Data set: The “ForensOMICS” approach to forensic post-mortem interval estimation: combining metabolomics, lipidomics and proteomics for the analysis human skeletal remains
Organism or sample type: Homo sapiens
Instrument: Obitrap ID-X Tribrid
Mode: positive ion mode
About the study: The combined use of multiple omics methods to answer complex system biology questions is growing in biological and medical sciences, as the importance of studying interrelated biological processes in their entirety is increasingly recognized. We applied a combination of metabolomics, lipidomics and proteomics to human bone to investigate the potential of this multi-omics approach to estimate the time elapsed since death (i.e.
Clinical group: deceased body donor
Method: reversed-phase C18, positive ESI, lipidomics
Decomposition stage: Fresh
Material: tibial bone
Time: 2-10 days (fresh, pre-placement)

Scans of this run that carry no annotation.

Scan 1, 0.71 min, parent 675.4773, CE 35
(614.1506 m/z, 4458)
(495.9733 m/z, 4382)
(253.7931 m/z, 4187)
(203.8816 m/z, 3652)
(203.0214 m/z, 3999)
(197.0356 m/z, 3940)
(179.0008 m/z, 3611)
(155.0928 m/z, 4241)
(155.0857 m/z, 3948)
(141.9457 m/z, 3970)
(133.0862 m/z, 7031)
(124.8312 m/z, 4854)
(89.0596 m/z, 10000)

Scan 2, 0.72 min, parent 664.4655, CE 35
(664.4672 m/z, 10000)
(647.4342 m/z, 3018)
(617.6248 m/z, 2202)
(608.3988 m/z, 3538)
(496.2702 m/z, 4980)
(440.2092 m/z, 3118)
(355.9478 m/z, 1890)
(352.3832 m/z, 2015)
(282.9638 m/z, 1914)
(133.0860 m/z, 3291)
(89.0596 m/z, 3818)
(88.9632 m/z, 2054)

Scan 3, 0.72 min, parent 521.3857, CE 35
(484.7914 m/z, 7632)
(412.6812 m/z, 8779)
(399.8771 m/z, 8608)
(374.6867 m/z, 9639)
(363.2325 m/z, 8037)
(228.0910 m/z, 8047)
(142.1165 m/z, 8081)
(133.0856 m/z, 8462)
(108.8661 m/z, 8257)
(105.0700 m/z, 8120)
(99.0850 m/z, 10000)
(89.0599 m/z, 9546)

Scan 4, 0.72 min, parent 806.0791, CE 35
(646.8564 m/z, 5635)
(640.1138 m/z, 5405)
(400.3103 m/z, 5474)
(360.3135 m/z, 5039)
(326.1410 m/z, 5210)
(175.8694 m/z, 4172)
(133.0860 m/z, 5659)
(126.8815 m/z, 3943)
(109.9420 m/z, 3562)
(89.0597 m/z, 10000)

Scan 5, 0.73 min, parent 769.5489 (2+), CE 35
(1535.8583 m/z, 1246)
(1423.8207 m/z, 1155)
(1111.1388 m/z, 1177)
(769.5487 m/z, 2646)
(476.6300 m/z, 1193)
(458.4267 m/z, 1049)
(417.7573 m/z, 1026)
(385.3709 m/z, 1285)
(374.8975 m/z, 1228)
(221.1381 m/z, 2498)
(203.0029 m/z, 923)
(177.1126 m/z, 3210)
(173.6432 m/z, 891)
(173.4666 m/z, 3403)
(173.4570 m/z, 10000)
(172.0816 m/z, 961)
(164.9349 m/z, 849)
(152.4723 m/z, 836)
(148.0597 m/z, 836)
(134.3464 m/z, 883)
(133.0861 m/z, 5908)

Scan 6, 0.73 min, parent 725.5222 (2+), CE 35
(970.5457 m/z, 820)
(916.7916 m/z, 825)
(604.2042 m/z, 806)
(591.7780 m/z, 825)
(589.4646 m/z, 752)
(578.6153 m/z, 723)
(411.4184 m/z, 798)
(349.9266 m/z, 850)
(324.9691 m/z, 703)
(292.9884 m/z, 826)
(292.9705 m/z, 773)
(199.1252 m/z, 801)
(177.1121 m/z, 2186)
(173.4599 m/z, 10000)
(169.1028 m/z, 677)
(157.0372 m/z, 562)
(150.0493 m/z, 513)
(141.8998 m/z, 522)
(134.0895 m/z, 753)
(133.0860 m/z, 3918)

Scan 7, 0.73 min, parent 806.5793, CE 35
(780.8235 m/z, 10000)
(664.2224 m/z, 8540)
(419.8220 m/z, 7778)
(380.3277 m/z, 7275)
(359.3462 m/z, 8306)
(247.8464 m/z, 7026)
(212.1996 m/z, 6641)
(177.1118 m/z, 6519)
(136.9583 m/z, 6255)
(133.0862 m/z, 8853)
(98.9122 m/z, 3867)
(89.0597 m/z, 5728)

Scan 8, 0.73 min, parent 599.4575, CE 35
(539.4103 m/z, 3000)
(505.0596 m/z, 2559)
(376.3061 m/z, 2756)
(347.7342 m/z, 2686)
(300.3500 m/z, 2974)
(269.8465 m/z, 2695)
(221.1540 m/z, 2603)
(214.8292 m/z, 2502)
(177.1783 m/z, 2966)
(133.0860 m/z, 6646)
(89.0598 m/z, 10000)
(82.8877 m/z, 2603)
(81.9731 m/z, 2524)
(75.0416 m/z, 2668)

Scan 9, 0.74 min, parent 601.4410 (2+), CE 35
(1015.4271 m/z, 1202)
(784.1941 m/z, 1279)
(585.4526 m/z, 1190)
(461.0592 m/z, 1195)
(340.5559 m/z, 1188)
(323.2462 m/z, 1155)
(245.9965 m/z, 1140)
(217.1284 m/z, 1190)
(178.1160 m/z, 1511)
(177.1123 m/z, 2131)
(173.4633 m/z, 10000)
(173.4542 m/z, 2251)
(162.3298 m/z, 1018)
(161.5341 m/z, 1099)
(155.1039 m/z, 892)
(150.4182 m/z, 852)
(149.5510 m/z, 1116)
(148.6752 m/z, 950)
(134.0895 m/z, 1068)
(133.0859 m/z, 4426)
(119.5078 m/z, 743)
(116.2472 m/z, 896)

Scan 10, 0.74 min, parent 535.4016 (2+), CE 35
(846.0740 m/z, 559)
(776.6736 m/z, 546)
(759.3771 m/z, 597)
(451.0512 m/z, 598)
(406.7515 m/z, 681)
(261.8935 m/z, 517)
(221.1386 m/z, 809)
(214.2521 m/z, 522)
(201.5564 m/z, 502)
(199.6278 m/z, 697)
(181.0690 m/z, 464)
(177.1124 m/z, 1730)
(173.4615 m/z, 10000)
(162.1013 m/z, 469)
(151.0966 m/z, 467)
(144.4534 m/z, 344)
(144.4459 m/z, 358)
(141.9232 m/z, 349)
(133.0860 m/z, 3123)
(122.6734 m/z, 360)
(117.0908 m/z, 368)
(102.0749 m/z, 294)

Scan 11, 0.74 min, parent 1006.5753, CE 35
(545.9969 m/z, 8945)
(487.3800 m/z, 10000)
(486.2858 m/z, 9170)
(365.0981 m/z, 9136)
(241.1568 m/z, 7227)
(219.1292 m/z, 8418)
(209.7955 m/z, 7925)
(197.9855 m/z, 8745)
(129.1680 m/z, 8071)
(122.0418 m/z, 6924)
(103.1348 m/z, 4751)
(99.9699 m/z, 4595)

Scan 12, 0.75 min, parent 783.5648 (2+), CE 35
(1343.4108 m/z, 1272)
(1291.6387 m/z, 1138)
(1280.1990 m/z, 1251)
(1259.6205 m/z, 1283)
(326.1130 m/z, 1071)
(288.9387 m/z, 1060)
(221.5437 m/z, 1213)
(178.2840 m/z, 1004)
(174.5579 m/z, 1106)
(173.4872 m/z, 984)
(173.4658 m/z, 6509)
(173.4562 m/z, 10000)
(169.9188 m/z, 1133)
(164.1055 m/z, 1021)
(144.5001 m/z, 841)

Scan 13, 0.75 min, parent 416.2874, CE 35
(388.6783 m/z, 1215)
(341.4883 m/z, 1372)
(250.7108 m/z, 1462)
(175.0985 m/z, 1261)
(173.4602 m/z, 10000)
(160.5318 m/z, 1232)
(154.5105 m/z, 1302)
(147.3778 m/z, 1741)
(147.3684 m/z, 1890)
(147.3594 m/z, 4294)
(147.3488 m/z, 2396)
(147.3385 m/z, 1902)
(147.3295 m/z, 1393)
(114.3548 m/z, 1188)
(113.6031 m/z, 1279)
(111.6583 m/z, 1180)
(85.6820 m/z, 1349)
(68.6004 m/z, 1182)

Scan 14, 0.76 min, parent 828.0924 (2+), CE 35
(724.2589 m/z, 3379)
(687.5036 m/z, 2678)
(593.5258 m/z, 2842)
(374.4281 m/z, 2864)
(338.3645 m/z, 3125)
(238.0185 m/z, 2766)
(198.9482 m/z, 2544)
(184.0526 m/z, 2769)
(173.4655 m/z, 9326)
(173.4556 m/z, 10000)
(154.3073 m/z, 2462)
(151.2070 m/z, 2710)
(150.4044 m/z, 2744)
(147.3814 m/z, 2922)
(147.3725 m/z, 3599)
(147.3626 m/z, 7017)
(147.3526 m/z, 8052)
(147.3423 m/z, 3789)
(147.3334 m/z, 3230)
(147.3145 m/z, 2871)
(138.1745 m/z, 2261)
(137.5010 m/z, 2101)

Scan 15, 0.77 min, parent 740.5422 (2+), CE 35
(1103.0691 m/z, 2148)
(575.3444 m/z, 2487)
(564.0359 m/z, 2120)
(381.8445 m/z, 1670)
(281.9820 m/z, 1824)
(251.7911 m/z, 1844)
(220.5668 m/z, 1566)
(206.6951 m/z, 1614)
(173.4645 m/z, 10000)
(173.4548 m/z, 5840)
(169.9575 m/z, 1539)
(168.6736 m/z, 1532)
(162.0531 m/z, 1637)
(153.7291 m/z, 1354)
(143.2532 m/z, 1550)
(137.8756 m/z, 1569)
(135.9168 m/z, 1730)
(135.7401 m/z, 1472)
(134.1168 m/z, 1375)
(133.0859 m/z, 1605)

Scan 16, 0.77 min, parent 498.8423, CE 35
(458.5630 m/z, 3696)
(362.8658 m/z, 7207)
(294.8789 m/z, 9751)
(284.1796 m/z, 3635)
(283.1765 m/z, 5293)
(221.8049 m/z, 3560)
(164.9206 m/z, 10000)
(158.1844 m/z, 3269)
(133.0859 m/z, 7974)
(89.0598 m/z, 7578)

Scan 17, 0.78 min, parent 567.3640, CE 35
(362.8668 m/z, 6973)
(294.8779 m/z, 6270)
(237.8624 m/z, 4954)
(164.9208 m/z, 6724)
(133.0861 m/z, 7046)
(132.1456 m/z, 4324)
(89.0596 m/z, 10000)
(73.8949 m/z, 4365)

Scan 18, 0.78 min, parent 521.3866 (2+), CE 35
(963.7638 m/z, 3379)
(819.0168 m/z, 3135)
(597.0684 m/z, 3398)
(566.3854 m/z, 3103)
(521.3891 m/z, 2920)
(504.3090 m/z, 3645)
(336.1125 m/z, 3079)
(329.7862 m/z, 2756)
(270.9189 m/z, 2690)
(227.8982 m/z, 2396)
(173.4651 m/z, 7998)
(173.4558 m/z, 10000)
(161.9552 m/z, 2499)
(149.3870 m/z, 2435)
(147.2420 m/z, 2461)
(134.1707 m/z, 1777)
(133.0857 m/z, 5493)
(132.3530 m/z, 2008)
(124.0713 m/z, 2046)
(113.6886 m/z, 1896)
(106.0764 m/z, 1757)
(105.0700 m/z, 2693)

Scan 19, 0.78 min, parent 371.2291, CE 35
(313.9219 m/z, 3621)
(266.7835 m/z, 4087)
(250.2459 m/z, 3694)
(147.0654 m/z, 10000)
(133.0861 m/z, 3252)
(129.0547 m/z, 5220)
(71.0856 m/z, 4780)

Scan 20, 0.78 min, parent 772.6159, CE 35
(525.6792 m/z, 5112)
(505.9958 m/z, 5391)
(456.9730 m/z, 5205)
(358.7797 m/z, 4958)
(206.8871 m/z, 3938)
(166.1124 m/z, 4038)
(153.0429 m/z, 4050)
(151.9752 m/z, 3687)
(135.0133 m/z, 4285)
(133.0862 m/z, 5972)
(108.8759 m/z, 2615)
(106.0933 m/z, 2639)
(102.1275 m/z, 2556)
(99.0036 m/z, 2852)
(89.0598 m/z, 10000)

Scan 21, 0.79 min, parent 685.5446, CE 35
(597.2001 m/z, 3223)
(551.5206 m/z, 3567)
(469.0518 m/z, 3909)
(382.7808 m/z, 3242)
(145.8607 m/z, 3159)
(133.0859 m/z, 3572)
(127.9540 m/z, 3152)
(96.8778 m/z, 3059)
(89.0596 m/z, 10000)

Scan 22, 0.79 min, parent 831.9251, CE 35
(707.7497 m/z, 9834)
(615.4140 m/z, 10000)
(362.8085 m/z, 8530)
(348.7933 m/z, 8462)
(212.1317 m/z, 7842)
(177.1134 m/z, 8481)
(156.1074 m/z, 7090)
(133.0864 m/z, 8071)

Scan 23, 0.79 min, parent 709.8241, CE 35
(664.4614 m/z, 4966)
(608.3980 m/z, 5122)
(574.4136 m/z, 3228)
(552.3439 m/z, 3447)
(496.2762 m/z, 6348)
(430.1335 m/z, 3364)
(323.6802 m/z, 3240)
(242.9998 m/z, 3406)
(177.1129 m/z, 3054)
(174.0925 m/z, 2825)
(165.8573 m/z, 2739)
(133.0868 m/z, 7383)
(101.0879 m/z, 3113)
(89.0603 m/z, 10000)

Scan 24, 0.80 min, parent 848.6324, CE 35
(626.2490 m/z, 9351)
(594.1940 m/z, 10000)
(363.3572 m/z, 9819)
(266.2617 m/z, 9004)
(230.1908 m/z, 9580)
(210.9457 m/z, 8936)
(172.9853 m/z, 9458)
(164.9564 m/z, 7256)
(135.8456 m/z, 7598)
(133.0861 m/z, 8472)
(112.8499 m/z, 5850)
(103.9222 m/z, 5537)
(99.9303 m/z, 5781)
(94.1212 m/z, 5229)
(89.0596 m/z, 9497)

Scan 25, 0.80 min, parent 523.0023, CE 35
(469.9665 m/z, 3115)
(402.7711 m/z, 3276)
(380.1048 m/z, 3298)
(329.1801 m/z, 2856)
(280.7913 m/z, 3323)
(189.1795 m/z, 2825)
(181.0773 m/z, 3489)
(133.0861 m/z, 6709)
(118.1227 m/z, 2756)
(89.0598 m/z, 10000)

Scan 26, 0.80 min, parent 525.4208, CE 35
(341.2306 m/z, 3000)
(306.8525 m/z, 3855)
(216.7704 m/z, 2600)
(164.9207 m/z, 5166)
(162.0797 m/z, 2712)
(133.0860 m/z, 5894)
(89.0596 m/z, 10000)

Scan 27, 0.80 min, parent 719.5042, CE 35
(474.8450 m/z, 5640)
(471.9291 m/z, 6890)
(361.3876 m/z, 6099)
(311.1776 m/z, 5645)
(283.9153 m/z, 6719)
(162.1219 m/z, 6128)
(135.0966 m/z, 5654)
(133.0867 m/z, 6909)
(124.9618 m/z, 5835)
(89.0603 m/z, 10000)

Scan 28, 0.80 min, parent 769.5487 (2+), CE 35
(1168.8488 m/z, 1127)
(858.8945 m/z, 906)
(769.5483 m/z, 3542)
(761.0327 m/z, 1313)
(719.1976 m/z, 1165)
(604.0007 m/z, 856)
(575.1954 m/z, 984)
(543.2446 m/z, 836)
(504.3335 m/z, 896)
(397.2439 m/z, 947)
(385.3704 m/z, 723)
(353.2174 m/z, 924)
(353.1454 m/z, 739)
(341.3417 m/z, 1818)
(331.7720 m/z, 822)
(299.8597 m/z, 753)
(257.3365 m/z, 908)
(221.1390 m/z, 1864)
(177.1125 m/z, 3386)
(173.4588 m/z, 10000)
(133.0860 m/z, 7285)
(131.0704 m/z, 956)

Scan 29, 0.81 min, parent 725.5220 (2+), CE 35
(1288.2125 m/z, 878)
(1168.8606 m/z, 888)
(1152.3137 m/z, 923)
(1021.8825 m/z, 815)
(905.6791 m/z, 919)
(736.7513 m/z, 864)
(701.9630 m/z, 743)
(575.3768 m/z, 759)
(423.3366 m/z, 711)
(383.7467 m/z, 738)
(333.9691 m/z, 759)
(284.5597 m/z, 734)
(177.1124 m/z, 1022)
(173.4590 m/z, 10000)
(159.6806 m/z, 663)
(152.3931 m/z, 648)
(134.0892 m/z, 888)
(133.0861 m/z, 4099)

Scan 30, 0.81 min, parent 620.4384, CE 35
(620.4426 m/z, 10000)
(603.4119 m/z, 3418)
(530.0050 m/z, 1122)
(386.2734 m/z, 880)
(345.6707 m/z, 865)
(334.2719 m/z, 937)
(277.2168 m/z, 2124)
(233.1906 m/z, 1602)
(157.7985 m/z, 906)
(151.1257 m/z, 983)
(133.0862 m/z, 2764)
(121.0649 m/z, 1492)
(104.0880 m/z, 1016)
(89.0598 m/z, 3118)
